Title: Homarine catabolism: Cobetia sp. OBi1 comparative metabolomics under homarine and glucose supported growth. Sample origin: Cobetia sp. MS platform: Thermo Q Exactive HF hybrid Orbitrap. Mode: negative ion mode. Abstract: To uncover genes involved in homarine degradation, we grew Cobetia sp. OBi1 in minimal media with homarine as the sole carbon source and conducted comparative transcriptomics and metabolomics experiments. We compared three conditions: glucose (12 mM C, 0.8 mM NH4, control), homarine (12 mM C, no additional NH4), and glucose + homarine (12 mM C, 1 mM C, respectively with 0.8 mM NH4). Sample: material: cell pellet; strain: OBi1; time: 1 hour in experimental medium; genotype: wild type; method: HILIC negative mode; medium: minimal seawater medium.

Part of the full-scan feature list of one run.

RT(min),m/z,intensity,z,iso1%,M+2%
4.75,123.008,3.1e4,-,-,-
4.75,328.064,2.8e4,-,-,-
4.77,302.066,8.7e4,-,-,-
4.78,145.051,2.5e5,-,-,-
4.78,120.056,2.4e5,-,-,-
4.78,136.050,2.1e5,-,-,-
4.78,163.062,1.9e5,-,-,-
4.78,148.051,1.6e5,-,-,-
4.78,121.051,1.6e5,-,-,-
4.78,122.035,1.4e5,-,-,-
4.78,186.078,1.3e5,-,-,-
4.78,94.029,1.2e5,-,-,-
4.78,138.066,1.1e5,-,-,-
4.78,149.076,9.2e4,-,-,-
4.78,108.019,9.0e4,-,-,-
4.78,121.040,8.3e4,-,-,-
4.78,134.071,8.3e4,-,-,-
4.78,173.083,7.6e4,-,-,-
4.78,127.050,4.5e4,-,-,-
4.78,164.035,4.3e4,-,-,-
4.78,173.046,4.3e4,-,-,-
4.78,156.996,2.9e4,-,-,-
4.80,404.034,9.5e4,-,-,-
4.80,219.175,3.6e4,-,-,-
4.81,197.042,2.3e5,-,-,-
4.81,326.188,2.7e4,-,-,-
4.83,109.941,3.3e4,-,-,-
4.85,189.077,4.9e4,-,-,-
4.87,76.987,1.2e5,-,-,-
4.87,93.008,5.5e4,-,-,-
4.88,218.103,2.4e5,1,12,-
4.88,131.035,6.7e4,-,-,-
4.88,107.037,3.6e4,-,-,-
4.88,94.963,3.3e4,-,-,-
4.90,61.017,1.4e5,-,-,-
4.90,94.997,4.1e4,-,-,-
4.90,185.154,3.8e4,-,-,-
4.91,140.993,1.1e5,-,-,-
4.91,117.091,3.9e4,-,-,-
4.91,74.990,3.7e4,-,-,-
4.91,80.916,2.7e4,-,-,-
4.93,61.001,2.3e5,-,-,-
4.93,332.884,2.7e4,-,-,-
4.95,131.035,7.9e4,-,-,-
4.95,146.071,5.3e4,-,-,-
4.95,334.027,4.4e4,-,-,-
4.95,157.086,2.7e4,-,-,-
4.96,135.043,1.2e5,-,-,-
4.96,139.975,2.7e4,-,-,-
4.98,174.954,8.2e4,-,-,-
4.98,147.044,4.5e4,-,-,-
4.99,134.071,4.8e4,-,-,-
4.99,130.930,3.8e4,-,-,-
4.99,338.037,3.2e4,-,-,-
4.99,171.102,2.8e4,-,-,-
5.01,232.924,1.3e5,-,-,-
5.01,313.931,9.1e4,-,-,-
5.01,292.892,5.2e4,-,-,-
5.01,170.996,5.2e4,-,-,-
5.01,336.899,4.8e4,-,-,-
5.01,231.044,3.8e4,-,-,-
5.01,257.239,3.3e4,-,-,-
5.03,165.078,2.8e4,-,-,-
5.05,194.905,1.7e5,-,-,-
5.05,255.099,6.1e4,-,-,-
5.05,155.946,4.0e4,-,-,-
5.05,63.991,3.2e4,-,-,-
5.05,285.271,2.9e4,-,-,-
5.06,88.039,7.5e4,-,-,-
5.06,208.934,6.3e4,-,-,-
5.06,258.921,5.1e4,-,-,-
5.06,129.018,2.9e4,-,-,-
5.08,235.953,1.5e5,-,-,-
5.08,310.902,1.0e5,-,-,-
5.08,105.018,3.6e4,-,-,-
5.09,173.957,1.2e5,-,-,-
5.09,172.121,6.9e4,-,-,-
5.09,195.905,4.4e4,-,-,-
5.11,61.027,6.2e4,-,-,-
5.13,113.035,1.2e5,-,-,-
5.13,68.024,4.3e4,-,-,-
5.14,145.051,2.1e5,-,-,-
5.14,110.035,1.8e5,-,-,-
5.14,121.051,1.5e5,-,-,-
5.14,122.035,1.5e5,-,-,-
5.14,66.009,1.5e5,-,-,-
5.14,133.051,1.3e5,-,-,-
5.14,138.066,1.2e5,-,-,-
5.14,159.067,1.1e5,-,-,-
5.14,130.040,1.1e5,-,-,-
5.14,147.067,1.0e5,-,-,-
5.14,108.056,8.2e4,-,-,-
5.14,84.019,7.9e4,-,-,-
5.14,157.051,7.5e4,-,-,-
5.14,146.071,4.6e4,-,-,-
5.14,185.082,3.4e4,-,-,-
5.14,93.017,3.1e4,-,-,-
5.14,85.040,2.8e4,-,-,-
5.16,103.014,3.5e4,-,-,-
5.16,165.040,2.9e4,-,-,-
5.17,170.027,3.2e4,-,-,-
5.17,88.987,3.1e4,-,-,-
5.17,98.955,2.8e4,-,-,-
5.19,88.039,1.1e5,-,-,-
5.19,99.008,4.6e4,-,-,-
5.19,242.052,3.9e4,-,-,-
5.22,95.983,8.8e4,-,-,-
5.22,61.010,3.9e4,-,-,-
5.22,93.019,3.5e4,-,-,-
5.22,171.102,3.4e4,-,-,-
5.23,61.002,1.8e5,-,-,-
5.25,227.120,4.3e4,-,-,-
5.25,146.097,3.8e4,-,-,-
5.25,326.188,2.8e4,-,-,-
5.27,76.987,1.3e5,-,-,-
5.27,116.034,3.2e4,-,-,-
5.27,215.082,3.1e4,-,-,-
5.28,61.004,4.5e4,-,-,-
5.28,120.030,2.7e4,-,-,-
5.30,231.045,3.8e4,-,-,-
5.30,248.582,3.1e4,-,-,-
5.30,138.030,3.1e4,-,-,-
5.30,135.035,2.9e4,-,-,-
5.31,97.998,5.0e4,-,-,-
5.33,129.038,2.9e4,-,-,-
5.36,105.045,8.6e4,-,-,-
5.37,227.121,3.8e4,-,-,-
5.37,337.331,2.7e4,-,-,-
5.39,61.017,1.2e5,-,-,-
5.39,130.050,9.9e4,-,-,-
5.42,162.067,7.1e4,-,-,-
5.42,134.071,4.8e4,-,-,-
5.42,215.082,3.1e4,-,-,-
5.42,184.062,3.0e4,-,-,-
5.42,225.089,2.9e4,-,-,-
5.42,152.046,2.8e4,-,-,-
5.42,101.034,2.8e4,-,-,-
5.45,172.062,5.5e4,-,-,-
5.45,61.027,5.3e4,-,-,-
5.46,120.056,2.4e5,-,-,-
5.46,121.051,2.3e5,-,-,-
5.46,145.051,2.2e5,-,-,-
5.46,163.062,1.9e5,-,-,-
5.46,133.051,1.8e5,-,-,-
5.46,122.035,1.7e5,-,-,-
5.46,124.051,1.7e5,-,-,-
5.46,105.045,1.5e5,-,-,-
5.46,130.040,1.4e5,-,-,-
5.46,148.051,1.4e5,-,-,-
5.46,134.035,1.3e5,-,-,-
5.46,131.035,1.3e5,-,-,-
5.46,150.066,1.3e5,-,-,-
5.46,171.067,1.2e5,-,-,-
5.46,107.024,1.2e5,-,-,-
5.46,147.067,1.1e5,-,-,-
5.46,157.051,1.1e5,-,-,-
5.46,108.019,1.0e5,-,-,-
5.46,186.078,1.0e5,-,-,-
5.46,177.078,1.0e5,-,-,-
5.46,175.062,9.0e4,-,-,-
5.46,108.056,8.3e4,-,-,-
5.46,69.008,8.2e4,-,-,-
5.46,116.024,8.2e4,-,-,-
5.46,149.046,7.7e4,-,-,-
5.46,121.040,7.6e4,-,-,-
5.46,144.056,7.5e4,-,-,-
5.46,135.067,7.0e4,-,-,-
5.46,173.083,6.2e4,-,-,-
5.46,198.078,6.1e4,-,-,-
5.46,84.019,5.5e4,-,-,-
5.46,162.078,4.9e4,-,-,-
5.46,161.082,4.6e4,-,-,-
5.46,133.040,4.2e4,-,-,-
5.46,187.062,4.1e4,-,-,-
5.46,135.055,3.8e4,-,-,-
5.46,119.060,3.8e4,-,-,-
5.46,112.039,3.6e4,-,-,-
5.46,185.082,3.6e4,-,-,-
5.46,165.078,3.5e4,-,-,-
5.46,164.082,3.1e4,-,-,-
5.46,119.024,3.0e4,-,-,-
5.46,123.019,2.9e4,-,-,-
5.52,403.064,5.9e4,-,-,-
5.52,137.036,5.7e4,-,-,-
5.52,232.028,3.6e4,-,-,-
5.52,219.113,3.2e4,-,-,-
5.55,90.034,3.0e4,-,-,-
5.58,232.924,7.6e4,-,-,-
5.58,265.157,5.0e4,-,-,-
5.58,203.118,3.1e4,-,-,-
5.60,91.039,2.2e5,-,-,-
5.60,247.109,1.8e5,1,19,-
5.60,366.146,6.2e4,-,-,-
5.60,108.044,3.8e4,-,-,-
5.60,103.998,3.7e4,-,-,-
5.60,111.063,3.6e4,-,-,-
5.60,558.658,2.9e4,-,-,-
5.61,269.091,1.1e5,-,-,-
5.61,140.985,1.0e5,-,-,-
5.61,325.086,7.4e4,-,-,-
5.61,270.125,5.2e4,-,-,-
5.61,171.088,3.6e4,-,-,-
5.61,123.027,3.3e4,-,-,-
5.61,186.111,3.3e4,-,-,-
5.61,213.186,3.2e4,-,-,-
5.61,165.040,3.0e4,-,-,-
5.63,141.000,1.8e5,-,-,-
5.63,125.899,6.5e4,-,-,-
5.63,61.027,6.3e4,-,-,-
5.63,746.231,4.5e4,-,-,-
5.63,474.286,2.9e4,-,-,-
5.63,120.030,2.8e4,-,-,-
5.63,227.057,2.7e4,-,-,-
5.64,201.103,1.7e5,-,-,-
5.64,154.050,1.5e5,-,-,-
5.64,322.156,1.3e5,1,23,-
5.64,188.038,8.3e4,-,-,-
5.64,440.186,7.7e4,-,-,-
5.64,152.034,6.3e4,-,-,-
5.64,176.032,5.2e4,-,-,-
5.64,227.116,4.3e4,-,-,-
5.66,170.084,2.3e5,-,-,-
5.66,185.108,2.0e5,-,-,-
5.66,180.030,1.5e5,-,-,-
5.66,169.098,1.5e5,-,-,-
5.66,335.089,9.2e4,-,-,-
5.66,137.036,6.9e4,-,-,-
5.66,199.051,3.9e4,-,-,-
5.66,241.217,3.6e4,-,-,-
5.66,61.009,3.4e4,-,-,-
5.66,171.102,3.4e4,-,-,-
5.66,182.045,3.2e4,-,-,-
5.66,129.038,3.0e4,-,-,-
5.66,409.162,2.8e4,-,-,-
5.67,93.019,5.2e4,-,-,-
5.67,140.062,3.6e4,-,-,-
5.69,68.024,3.4e4,-,-,-
5.70,68.013,2.5e5,-,-,-
5.70,81.045,2.3e5,-,-,-
5.70,145.051,2.3e5,-,-,-
5.70,82.029,2.3e5,-,-,-
5.70,107.043,2.0e5,-,-,-
5.70,121.051,1.7e5,-,-,-
5.70,133.051,1.5e5,-,-,-
5.70,150.066,1.2e5,-,-,-
5.70,122.035,1.1e5,-,-,-
5.70,131.035,1.1e5,-,-,-
5.70,118.040,1.1e5,-,-,-
5.70,138.066,8.9e4,-,-,-
5.70,108.019,8.0e4,-,-,-
5.70,93.008,7.0e4,-,-,-
5.70,134.071,6.5e4,-,-,-
5.70,84.019,5.5e4,-,-,-
5.70,90.009,4.0e4,-,-,-
5.70,123.019,3.8e4,-,-,-
5.72,281.249,4.1e4,-,-,-
5.72,232.117,3.8e4,-,-,-
5.73,227.113,4.2e4,-,-,-
5.73,88.987,3.6e4,-,-,-
5.73,312.172,3.1e4,-,-,-
5.75,257.239,2.7e4,-,-,-
5.76,215.082,5.1e4,-,-,-
5.76,138.046,4.2e4,-,-,-
5.76,99.044,3.7e4,-,-,-
5.76,159.011,3.3e4,-,-,-
5.76,135.035,3.0e4,-,-,-
5.78,61.017,1.2e5,-,-,-
5.78,156.996,3.1e4,-,-,-
5.79,61.005,4.5e4,-,-,-
5.79,127.896,3.7e4,-,-,-
5.81,144.975,9.4e4,-,-,-
5.81,248.080,8.9e4,-,-,-
5.81,473.283,7.8e4,-,-,-
5.81,289.068,4.9e4,-,-,-
5.81,94.997,2.9e4,-,-,-
5.82,380.110,4.5e4,-,-,-
5.82,185.154,3.9e4,-,-,-
5.84,110.024,1.0e5,-,-,-
5.84,336.121,3.7e4,-,-,-
5.85,68.013,2.5e5,-,-,-
5.85,148.051,1.4e5,-,-,-
5.85,122.035,1.2e5,-,-,-
5.85,67.029,1.1e5,-,-,-
5.85,147.067,1.1e5,-,-,-
5.85,138.066,8.5e4,-,-,-
5.85,162.066,6.4e4,-,-,-
5.85,146.071,6.1e4,-,-,-
5.85,109.941,3.9e4,-,-,-
5.87,212.131,5.8e4,-,-,-
5.87,294.179,2.7e4,-,-,-
5.88,120.056,2.1e5,-,-,-
5.88,76.987,1.6e5,-,-,-
5.88,121.051,1.5e5,-,-,-
5.88,163.062,1.3e5,-,-,-
5.88,150.066,1.2e5,-,-,-
5.88,131.035,1.1e5,-,-,-
5.88,171.067,9.8e4,-,-,-
5.88,157.051,9.4e4,-,-,-
5.88,93.008,8.7e4,-,-,-
5.88,134.071,6.2e4,-,-,-
5.88,135.067,5.2e4,-,-,-
5.88,125.899,5.1e4,-,-,-
5.88,165.077,4.1e4,-,-,-
5.88,110.043,3.9e4,-,-,-
5.88,140.034,3.5e4,-,-,-
5.88,160.080,3.3e4,-,-,-
5.88,103.014,2.8e4,-,-,-
5.88,101.034,2.7e4,-,-,-
5.90,130.040,1.1e5,-,-,-
5.93,134.046,1.1e5,-,-,-
5.93,200.056,4.2e4,-,-,-
5.93,241.072,3.5e4,-,-,-
5.93,205.867,2.7e4,-,-,-
5.96,112.022,1.3e5,-,-,-
5.97,245.067,4.4e4,-,-,-
5.99,487.132,3.6e4,-,-,-
6.00,403.147,6.2e4,-,-,-
6.00,125.046,4.5e4,-,-,-
6.03,61.002,9.3e4,-,-,-
6.03,125.899,5.1e4,-,-,-
6.05,161.045,1.2e5,-,-,-
6.05,94.962,3.3e4,-,-,-
6.05,402.092,3.1e4,-,-,-
6.06,61.017,1.2e5,-,-,-
6.06,265.044,7.3e4,-,-,-
6.10,162.066,6.7e4,-,-,-
6.10,162.078,4.5e4,-,-,-
6.10,281.036,4.4e4,-,-,-
6.10,116.034,3.4e4,-,-,-
6.10,127.050,3.4e4,-,-,-
6.11,279.039,1.2e5,-,-,-
6.11,123.008,3.4e4,-,-,-
6.13,122.035,7.9e4,-,-,-
6.13,68.024,6.8e4,-,-,-
6.13,133.040,3.2e4,-,-,-
6.13,198.954,2.8e4,-,-,-
6.14,108.019,6.5e4,-,-,-
6.14,227.115,3.5e4,-,-,-
6.14,112.003,3.1e4,-,-,-
6.14,84.027,2.8e4,-,-,-
6.14,84.044,2.7e4,-,-,-
6.16,140.046,2.7e4,-,-,-
6.17,133.051,1.1e5,-,-,-
6.17,130.040,1.1e5,-,-,-
6.17,93.020,7.2e4,-,-,-
6.17,144.056,5.4e4,-,-,-
6.17,381.006,5.2e4,-,-,-
6.17,120.030,3.7e4,-,-,-
6.19,95.024,1.3e5,-,-,-
6.19,121.051,1.2e5,-,-,-
6.19,118.040,1.2e5,-,-,-
6.19,134.035,1.1e5,-,-,-
6.19,186.078,8.5e4,-,-,-
6.19,96.056,8.4e4,-,-,-
6.19,124.051,7.7e4,-,-,-
6.19,65.997,7.5e4,-,-,-
6.19,130.930,5.6e4,-,-,-
6.19,84.019,5.2e4,-,-,-
6.19,198.078,4.1e4,-,-,-
6.19,189.077,3.9e4,-,-,-
6.19,138.030,3.8e4,-,-,-
6.19,127.014,3.1e4,-,-,-
6.19,98.035,2.9e4,-,-,-
6.21,145.051,2.0e5,-,-,-
6.21,76.987,1.7e5,-,-,-
6.21,66.008,9.5e4,-,-,-
6.21,74.024,6.0e4,-,-,-
6.21,159.011,3.0e4,-,-,-
6.21,185.154,2.9e4,-,-,-
6.22,107.043,1.5e5,-,-,-
6.22,105.045,1.4e5,-,-,-
6.22,157.051,9.4e4,-,-,-
6.22,159.067,7.4e4,-,-,-
6.22,212.132,6.8e4,-,-,-
6.22,94.962,3.2e4,-,-,-
6.24,171.067,8.1e4,-,-,-
6.24,147.067,7.8e4,-,-,-
6.24,110.043,3.5e4,-,-,-
6.27,69.008,8.0e4,-,-,-
6.27,77.968,7.3e4,-,-,-
6.27,248.582,3.6e4,-,-,-
6.27,116.024,3.6e4,-,-,-
6.27,135.055,3.6e4,-,-,-
6.27,161.082,3.4e4,-,-,-
6.27,107.037,3.3e4,-,-,-
6.28,238.128,5.6e4,-,-,-
6.28,276.932,3.0e4,-,-,-
6.28,474.286,2.7e4,-,-,-
6.30,336.899,5.5e4,-,-,-
6.30,93.000,3.2e4,-,-,-
6.30,146.097,3.2e4,-,-,-
6.30,225.089,2.9e4,-,-,-
6.32,187.062,2.9e4,-,-,-
6.32,160.051,2.9e4,-,-,-
6.32,210.932,2.8e4,-,-,-
6.33,90.009,6.2e4,-,-,-
6.33,61.027,5.5e4,-,-,-
6.33,95.984,3.1e4,-,-,-
6.35,212.019,4.9e4,-,-,-
6.35,265.157,3.1e4,-,-,-
